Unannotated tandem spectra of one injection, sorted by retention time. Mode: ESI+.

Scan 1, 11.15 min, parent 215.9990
|mass|Intensity|
|:---|:---|
|87.9769|100|
|157.2015|12|
|165.1317|12|
|173.9888|61|
|178.8567|12|
|213.8833|15|

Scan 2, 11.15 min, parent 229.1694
|mass|Intensity|
|:---|:---|
|58.9601|2|
|61.0864|3|
|211.9945|3|
|229.1693|100|

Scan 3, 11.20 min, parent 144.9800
|mass|Intensity|
|:---|:---|
|62.9294|18|
|103.9554|14|
|120.9648|2|
|121.9660|100|
|144.9822|4|

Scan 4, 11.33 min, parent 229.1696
|mass|Intensity|
|:---|:---|
|139.1776|3|
|229.1695|100|

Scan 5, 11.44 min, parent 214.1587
|mass|Intensity|
|:---|:---|
|50.0673|8|
|87.9770|69|
|173.9881|16|
|214.1590|100|

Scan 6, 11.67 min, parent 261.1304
|mass|Intensity|
|:---|:---|
|260.2385|11|
|261.1096|4|
|261.1310|100|
|261.1962|12|

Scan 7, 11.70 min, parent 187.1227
|mass|Intensity|
|:---|:---|
|75.9408|1|
|88.0215|3|
|122.9640|3|
|145.9794|2|
|157.8485|1|
|181.9523|1|
|187.1224|100|

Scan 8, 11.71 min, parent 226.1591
|mass|Intensity|
|:---|:---|
|90.9766|100|
|99.9086|7|
|120.9616|10|
|121.0887|7|
|226.1590|52|

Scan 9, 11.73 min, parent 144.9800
|mass|Intensity|
|:---|:---|
|62.9294|18|
|80.9397|1|
|103.9555|13|
|121.9660|100|
|122.9697|1|
|131.9616|1|
|144.9820|4|

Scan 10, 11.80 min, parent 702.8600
|mass|Intensity|
|:---|:---|
|90.9766|57|
|158.9640|61|
|226.9515|100|
|227.9559|2|
|273.0966|1|
|294.9363|2|
|323.3772|1|
|362.9260|10|
|404.9908|1|
|430.9131|1|
|654.9102|1|

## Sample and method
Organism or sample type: Rattus
Acquired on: Q Exactive
Preparation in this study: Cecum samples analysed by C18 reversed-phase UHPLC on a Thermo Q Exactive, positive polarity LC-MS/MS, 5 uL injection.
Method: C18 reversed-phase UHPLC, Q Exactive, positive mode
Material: cecum
Project: SEED - Rat Cecum
Keywords: SEED, CMI, rat, cecum
Accession: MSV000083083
